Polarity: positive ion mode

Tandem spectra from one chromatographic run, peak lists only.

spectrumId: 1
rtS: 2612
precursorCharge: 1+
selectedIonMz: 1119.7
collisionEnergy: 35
ions:
  962.4: 999
  1045.2: 941
  1091.8: 842
  1075.6: 831
  732.6: 819
  1092.8: 798
  1061.6: 778
  603.3: 635
  950.5: 608
  906.4: 592
  763.3: 544
  949.9: 476
  835.6: 428
  606.8: 395
  1076.8: 395
  910.6: 371
  833.5: 364
  782.6: 359
  999.7: 344
  706.1: 313
  800.4: 307
  1073.6: 284

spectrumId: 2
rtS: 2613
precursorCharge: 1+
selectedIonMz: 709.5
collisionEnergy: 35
ions:
  597.6: 999
  596.8: 108

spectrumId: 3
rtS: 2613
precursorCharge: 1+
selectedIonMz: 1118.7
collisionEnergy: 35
ions:
  444.1: 999
  956.7: 995
  763.5: 839
  1008.8: 614
  586.5: 572
  1091.9: 559
  429.5: 491
  936.6: 319
  962.6: 286
  802.6: 192
  513.4: 149
  781.4: 130
  546.1: 119
  558.4: 97

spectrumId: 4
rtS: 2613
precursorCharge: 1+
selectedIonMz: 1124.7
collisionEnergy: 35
ions:
  1066.6: 999
  1065.6: 750
  1106.7: 245
  1105.7: 161
  995.7: 62
  994.6: 61
  1038.6: 44

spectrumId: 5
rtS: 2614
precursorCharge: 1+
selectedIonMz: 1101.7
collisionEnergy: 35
ions:
  665.3: 999
  1083.6: 310
  647.2: 292
  485.2: 186
  1043.4: 171
  607.3: 108
  891.4: 74
  486.1: 67
  892.4: 65
  970.4: 54
  339.3: 45
  504.3: 44

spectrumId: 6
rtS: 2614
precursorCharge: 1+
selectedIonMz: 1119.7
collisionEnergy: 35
ions:
  1091.6: 999
  763.7: 378
  962.8: 320
  911.5: 300
  1008.6: 263
  781.0: 221
  849.8: 183
  917.5: 171
  930.6: 161
  606.5: 155
  910.6: 147
  899.4: 142
  1006.0: 129
  1064.6: 99
  524.6: 98
  748.8: 97
  877.6: 95
  739.7: 89
  736.6: 79
  1092.9: 78
  1009.6: 71
  886.5: 65

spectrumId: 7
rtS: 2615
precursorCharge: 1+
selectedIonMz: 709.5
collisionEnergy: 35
ions:
  597.6: 999
  597.0: 254
  691.5: 73
  611.3: 43

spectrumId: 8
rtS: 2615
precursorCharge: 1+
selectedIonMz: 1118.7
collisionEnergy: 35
ions:
  1090.6: 999
  737.5: 357
  1007.2: 332
  1091.7: 304
  1056.6: 301
  722.5: 284
  546.6: 269
  944.8: 201
  654.4: 171
  783.7: 128
  942.1: 94
  764.5: 56
  785.7: 56

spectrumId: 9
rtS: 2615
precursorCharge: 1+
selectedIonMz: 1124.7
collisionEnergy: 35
ions:
  1065.7: 999
  1066.6: 909
  1106.6: 223
  1105.6: 212
  994.6: 84
  995.6: 61

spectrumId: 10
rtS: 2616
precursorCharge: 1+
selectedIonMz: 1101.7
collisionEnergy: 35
ions:
  665.3: 999
  647.3: 343
  1083.5: 309
  485.3: 190
  1043.5: 169
  607.3: 134
  891.5: 89
  504.2: 79
  486.3: 59
  339.3: 49
  632.4: 44
  970.4: 42
  745.2: 40

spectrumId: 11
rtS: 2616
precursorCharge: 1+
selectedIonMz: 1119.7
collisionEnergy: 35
ions:
  1091.8: 999
  810.2: 723
  876.5: 552
  1076.0: 452
  648.4: 296
  736.6: 275
  493.4: 263
  828.7: 263
  763.8: 215
  910.0: 204
  852.4: 187
  753.5: 176
  1063.7: 172
  504.4: 143
  1074.0: 137
  739.3: 127
  935.9: 124
  540.1: 113
  1010.6: 105
  1089.5: 92
  496.1: 92
  1084.0: 83

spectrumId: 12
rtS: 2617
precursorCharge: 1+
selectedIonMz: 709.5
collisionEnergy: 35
ions:
  597.5: 999
  611.4: 197
  317.3: 67
  452.9: 55
  510.5: 53
  595.7: 48
  543.4: 47

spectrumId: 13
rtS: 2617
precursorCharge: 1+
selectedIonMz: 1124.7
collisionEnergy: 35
ions:
  1065.7: 999
  1066.6: 861
  1105.7: 237
  1106.7: 216
  994.5: 72
  995.6: 66

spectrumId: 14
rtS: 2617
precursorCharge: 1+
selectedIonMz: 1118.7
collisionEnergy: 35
ions:
  1091.7: 999
  1100.5: 848
  976.6: 325
  1000.6: 283
  1083.9: 256
  1099.5: 223
  956.6: 201
  971.6: 192
  1089.6: 174
  1008.6: 171
  973.5: 127
  961.2: 70
  1101.7: 63

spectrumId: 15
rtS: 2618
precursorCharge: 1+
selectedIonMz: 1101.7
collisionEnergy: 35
ions:
  665.3: 999
  647.3: 298
  1083.6: 294
  485.3: 207
  1043.5: 163
  607.2: 116
  486.3: 93
  891.3: 90
  970.5: 64
  892.4: 56
  339.1: 54
  504.3: 48
  988.4: 45

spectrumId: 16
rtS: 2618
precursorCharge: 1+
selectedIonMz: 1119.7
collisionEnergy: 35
ions:
  1092.0: 999
  1089.7: 659
  1001.4: 647
  854.9: 647
  655.4: 600
  1006.6: 511
  863.5: 378
  976.5: 352
  524.4: 349
  877.3: 346
  589.8: 340
  1075.5: 322
  876.5: 314
  538.3: 298
  1008.9: 288
  933.9: 282
  881.6: 267
  1091.2: 263
  912.6: 231
  530.4: 209
  722.4: 174
  1076.9: 157

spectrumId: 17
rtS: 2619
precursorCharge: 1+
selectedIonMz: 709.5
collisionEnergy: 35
ions:
  597.4: 999
  691.5: 41

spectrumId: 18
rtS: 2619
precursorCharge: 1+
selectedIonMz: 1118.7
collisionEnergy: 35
ions:
  1008.5: 999
  1091.7: 684
  835.6: 474
  816.5: 242
  1003.3: 199
  592.5: 189
  599.0: 164
  734.4: 160
  515.2: 139

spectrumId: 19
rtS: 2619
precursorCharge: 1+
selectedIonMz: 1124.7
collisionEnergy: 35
ions:
  1066.7: 999
  1065.7: 792
  1106.6: 245
  1105.7: 186
  995.6: 65
  994.6: 59
  1096.7: 43

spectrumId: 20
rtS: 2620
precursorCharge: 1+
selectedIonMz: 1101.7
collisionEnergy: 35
ions:
  665.2: 999
  1083.6: 290
  647.3: 244
  1043.5: 182
  485.3: 182
  607.3: 121
  891.6: 90
  486.3: 80
  1073.5: 63
  892.5: 58
  504.2: 52
  339.2: 44
  988.5: 44
  970.6: 41

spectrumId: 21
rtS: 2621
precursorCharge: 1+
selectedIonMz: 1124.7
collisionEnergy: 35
ions:
  1065.6: 999
  1066.7: 971
  1105.6: 249
  1106.7: 238
  994.6: 85
  995.6: 62

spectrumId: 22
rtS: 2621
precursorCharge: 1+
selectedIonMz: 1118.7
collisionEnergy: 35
ions:
  964.9: 999
  719.1: 387
  1083.8: 299
  1091.7: 298
  985.5: 291
  1060.7: 234
  520.2: 232
  948.5: 167
  956.3: 134
  777.4: 125
  686.3: 107
  962.7: 104
  877.4: 98
  1026.5: 88

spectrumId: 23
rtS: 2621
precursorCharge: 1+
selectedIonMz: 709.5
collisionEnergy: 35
ions:
  597.5: 999
  596.9: 109
  691.4: 58

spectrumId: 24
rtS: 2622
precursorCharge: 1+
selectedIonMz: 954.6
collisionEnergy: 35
ions:
  613.4: 999
  595.5: 337
  873.5: 162
  335.6: 160
  774.0: 156
  872.8: 140
  824.8: 119
  695.5: 99
  757.2: 74
  791.4: 72
  503.1: 70
  936.2: 66
  347.5: 64
  494.3: 60
  660.4: 57
  451.6: 56
  849.4: 55
  807.7: 53
  773.2: 50
  409.4: 49
  337.3: 48
  278.3: 43

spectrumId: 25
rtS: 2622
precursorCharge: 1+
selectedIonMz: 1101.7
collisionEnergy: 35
ions:
  665.2: 999
  1083.6: 410
  647.2: 337
  485.3: 213
  1043.4: 153
  607.3: 134
  891.4: 86
  486.3: 85
  892.3: 71
  970.7: 71
  339.2: 49
  504.3: 48

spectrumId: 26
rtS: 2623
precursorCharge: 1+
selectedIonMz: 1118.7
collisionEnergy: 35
ions:
  1008.7: 999
  1012.6: 891
  864.4: 716
  1045.7: 540
  779.8: 507
  873.1: 489
  431.6: 434
  1028.6: 401
  910.6: 288
  627.7: 229
  688.4: 216
  748.3: 187
  985.9: 166
  895.4: 161
  536.5: 158
  819.5: 119

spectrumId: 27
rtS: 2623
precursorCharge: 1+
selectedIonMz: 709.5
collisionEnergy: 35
ions:
  597.5: 999
  611.3: 102
  620.5: 65
  359.7: 59
  456.2: 47

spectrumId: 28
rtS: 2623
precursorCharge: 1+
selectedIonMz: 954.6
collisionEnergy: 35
ions:
  613.5: 999
  595.5: 208
  873.1: 150
  824.3: 100
  697.4: 96
  335.6: 93
  307.7: 85
  503.8: 72
  571.0: 70
  825.2: 68
  757.5: 60
  835.0: 60
  497.5: 57
  573.0: 53
  675.3: 52
  315.2: 50
  807.3: 47
  587.3: 45
  660.7: 45
  806.6: 42
  802.2: 42
  814.9: 41

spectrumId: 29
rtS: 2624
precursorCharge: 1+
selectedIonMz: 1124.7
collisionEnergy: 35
ions:
  1065.7: 999
  1066.6: 868
  1105.7: 237
  1106.7: 221
  994.6: 67
  995.7: 57

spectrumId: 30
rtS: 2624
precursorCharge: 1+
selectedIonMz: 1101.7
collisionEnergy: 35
ions:
  665.3: 999
  1083.6: 466
  647.3: 377
  485.3: 272
  1043.4: 159
  607.3: 104
  891.4: 83
  486.3: 82
  892.4: 78
  970.4: 74
  339.2: 69
  988.4: 54
  745.4: 49

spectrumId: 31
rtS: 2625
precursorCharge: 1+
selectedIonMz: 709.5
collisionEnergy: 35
ions:
  597.5: 999
  611.3: 190
  596.5: 143
  691.3: 86
  595.6: 55
  505.9: 49
  428.6: 48
  429.2: 45
  453.5: 40

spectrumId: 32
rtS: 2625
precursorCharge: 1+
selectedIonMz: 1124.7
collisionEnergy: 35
ions:
  1065.7: 999
  1066.6: 989
  1106.6: 281
  1105.6: 216
  994.6: 74
  995.6: 72
  1095.6: 43
  1037.7: 42

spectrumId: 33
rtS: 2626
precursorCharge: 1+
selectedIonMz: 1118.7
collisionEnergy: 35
ions:
  1091.5: 999
  1008.1: 360
  914.5: 251
  828.7: 177
  932.4: 170
  877.6: 169
  962.7: 155
  1009.1: 147
  770.7: 147
  910.5: 130
  947.2: 94
  915.8: 77
  338.5: 49

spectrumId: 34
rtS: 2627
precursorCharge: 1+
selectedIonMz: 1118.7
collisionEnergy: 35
ions:
  1008.2: 999
  1091.8: 796
  878.0: 352
  1089.9: 334
  602.2: 280
  962.0: 243
  740.1: 212
  1007.5: 207
  955.4: 167
  1100.4: 153
  1063.9: 137
  834.0: 135
  863.6: 133
  520.1: 121
  877.3: 109
  778.7: 51

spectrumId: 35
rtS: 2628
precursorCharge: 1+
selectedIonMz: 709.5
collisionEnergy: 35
ions:
  597.5: 999
  596.9: 51
  691.4: 41

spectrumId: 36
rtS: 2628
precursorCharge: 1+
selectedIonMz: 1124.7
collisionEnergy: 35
ions:
  1065.7: 999
  1066.6: 887
  1105.7: 235
  1106.6: 229
  994.6: 75
  995.7: 70
  1096.6: 40

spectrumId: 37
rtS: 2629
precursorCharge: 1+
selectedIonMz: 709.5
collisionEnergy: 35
ions:
  597.4: 999
  596.6: 129
  611.5: 76
  471.4: 59
  677.0: 42
  443.3: 40

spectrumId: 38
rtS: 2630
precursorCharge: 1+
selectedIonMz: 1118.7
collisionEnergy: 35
ions:
  962.3: 999
  799.3: 715
  948.6: 656
  955.7: 612
  717.6: 589
  1091.8: 402
  1006.3: 308
  1008.6: 271
  319.3: 212

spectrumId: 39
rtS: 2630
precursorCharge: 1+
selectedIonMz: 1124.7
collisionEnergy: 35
ions:
  1066.6: 999
  1065.6: 872
  1106.6: 284
  1105.6: 206
  995.6: 71
  994.6: 69

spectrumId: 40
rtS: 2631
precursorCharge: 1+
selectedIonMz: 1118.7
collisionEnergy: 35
ions:
  965.9: 999
  948.4: 705
  903.9: 662
  830.4: 619
  606.4: 544
  379.4: 533
  1034.7: 525
  1048.6: 416
  944.4: 385
  1089.6: 364
  1006.0: 329
  749.6: 273
  798.2: 264
  1028.7: 255
  753.4: 185
  1090.7: 165
  586.4: 108
  1021.8: 96
  910.6: 76
  1009.1: 67

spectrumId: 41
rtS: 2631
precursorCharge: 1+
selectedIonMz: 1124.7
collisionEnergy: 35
ions:
  1066.6: 999
  1065.6: 883
  1106.7: 270
  1105.7: 215
  994.6: 81
  995.6: 61
  1038.7: 46

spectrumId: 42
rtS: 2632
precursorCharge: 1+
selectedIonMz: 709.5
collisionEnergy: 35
ions:
  597.5: 999
  611.5: 57
  561.7: 40

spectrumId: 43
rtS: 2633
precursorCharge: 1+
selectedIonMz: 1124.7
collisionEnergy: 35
ions:
  1066.7: 999
  1065.7: 639
  1106.6: 245
  1105.7: 119
  995.7: 64
  994.6: 49

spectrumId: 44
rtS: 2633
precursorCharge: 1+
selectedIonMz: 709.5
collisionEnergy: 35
ions:
  597.6: 999
  500.6: 123
  638.4: 111
  691.4: 103
  611.7: 80
  615.9: 61
  571.0: 46
  317.0: 45

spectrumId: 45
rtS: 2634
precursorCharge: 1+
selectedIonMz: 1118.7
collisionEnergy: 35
ions:
  1008.5: 999
  1086.6: 679
  877.6: 517
  1091.7: 509
  1090.0: 433
  851.8: 323
  1075.6: 301
  1061.7: 291
  763.3: 278
  744.4: 191
  906.2: 183
  551.7: 95

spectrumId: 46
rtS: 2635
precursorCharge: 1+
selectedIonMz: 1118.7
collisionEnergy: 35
ions:
  962.5: 999
  655.0: 702
  767.7: 656
  753.9: 655
  1016.5: 520
  1008.6: 356
  877.3: 345
  779.7: 285
  1091.7: 264
  720.3: 260
  683.1: 200
  979.4: 128

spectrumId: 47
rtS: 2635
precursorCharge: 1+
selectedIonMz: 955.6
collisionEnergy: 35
ions:
  682.5: 999
  808.5: 611
  758.8: 583
  518.3: 565
  873.6: 563
  334.3: 465
  757.1: 403
  826.3: 387
  676.3: 328
  938.1: 290
  819.0: 285
  571.2: 281
  663.4: 255
  614.8: 251
  791.5: 237
  331.2: 213
  675.5: 212
  727.2: 205
  520.5: 197
  769.5: 185
  385.0: 177
  595.9: 172

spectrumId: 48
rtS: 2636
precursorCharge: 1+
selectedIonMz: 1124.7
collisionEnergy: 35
ions:
  1065.6: 999
  1066.6: 973
  1106.6: 257
  1105.6: 209
  995.6: 82
  994.5: 66

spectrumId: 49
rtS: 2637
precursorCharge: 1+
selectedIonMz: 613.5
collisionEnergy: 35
ions:
  595.4: 999
  521.4: 423
  539.5: 338
  503.4: 197
  489.5: 111
  337.3: 95
  557.4: 86
  543.5: 82
  335.4: 82
  475.4: 82
  333.2: 73
  577.7: 66
  529.4: 57
  259.3: 52
  261.3: 50
  369.4: 48
  395.3: 47
  299.3: 47
  313.4: 46
  355.3: 45
  461.3: 44
  327.3: 43

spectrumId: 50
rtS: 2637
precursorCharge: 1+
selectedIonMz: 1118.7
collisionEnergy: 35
ions:
  962.5: 999
  1020.5: 736
  948.8: 735
  829.8: 517
  849.2: 439
  895.9: 431
  1089.9: 430
  788.7: 373
  1101.7: 340
  732.5: 319
  1004.8: 291
  615.5: 244
  1075.7: 234
  470.1: 204
  910.7: 179
  1101.0: 137
  1009.0: 80
  880.7: 80

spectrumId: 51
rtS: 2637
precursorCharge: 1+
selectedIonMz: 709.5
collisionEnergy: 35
ions:
  597.6: 999
  691.4: 152
  596.6: 142
  611.5: 88
  639.5: 63
  573.3: 41

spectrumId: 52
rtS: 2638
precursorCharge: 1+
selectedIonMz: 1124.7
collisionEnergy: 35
ions:
  1066.7: 999
  1065.8: 808
  1106.8: 226
  1105.8: 169
  995.7: 65
  994.8: 65
  1096.7: 52
  1038.6: 41

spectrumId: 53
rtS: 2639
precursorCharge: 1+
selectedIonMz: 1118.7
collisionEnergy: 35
ions:
  1091.7: 999
  910.5: 826
  1072.4: 681
  962.8: 628
  872.5: 489
  914.3: 466
  989.7: 442
  832.5: 422
  602.2: 414
  586.5: 341
  1086.6: 318
  1100.9: 304
  893.4: 280
  1075.6: 173
  1032.8: 169
  736.4: 113
  876.5: 90
  682.6: 73

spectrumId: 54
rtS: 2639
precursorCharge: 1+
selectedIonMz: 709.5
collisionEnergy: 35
ions:
  597.4: 999

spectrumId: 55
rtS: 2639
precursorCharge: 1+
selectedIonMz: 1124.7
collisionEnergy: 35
ions:
  1066.7: 999
  1065.7: 674
  1106.6: 232
  1105.7: 172
  994.6: 67
  995.6: 60

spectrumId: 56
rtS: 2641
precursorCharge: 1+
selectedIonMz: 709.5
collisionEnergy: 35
ions:
  597.5: 999

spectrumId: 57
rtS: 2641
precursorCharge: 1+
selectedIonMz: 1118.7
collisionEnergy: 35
ions:
  962.4: 999
  1091.6: 781
  1061.0: 669
  1075.6: 425
  1089.2: 394
  391.2: 369
  497.5: 351
  781.2: 270
  752.0: 200
  1101.1: 126

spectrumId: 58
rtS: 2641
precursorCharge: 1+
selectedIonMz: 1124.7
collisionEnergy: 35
ions:
  1066.6: 999
  1065.6: 853
  1106.7: 269
  1105.7: 180
  995.6: 65
  994.6: 65
  1038.7: 42

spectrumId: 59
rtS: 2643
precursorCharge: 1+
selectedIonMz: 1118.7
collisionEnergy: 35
ions:
  1008.5: 999
  1091.9: 929
  648.3: 650
  833.4: 338
  860.3: 328
  431.3: 326
  1075.4: 322
  751.6: 286
  763.6: 239
  961.6: 219
  759.5: 198
  1013.4: 173
  588.4: 164
  635.5: 129
  962.9: 92
  859.5: 73

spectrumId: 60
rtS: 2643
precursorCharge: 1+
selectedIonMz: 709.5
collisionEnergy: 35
ions:
  597.5: 999
  691.6: 97
  561.1: 63
  261.4: 54
  611.5: 52
  446.3: 41
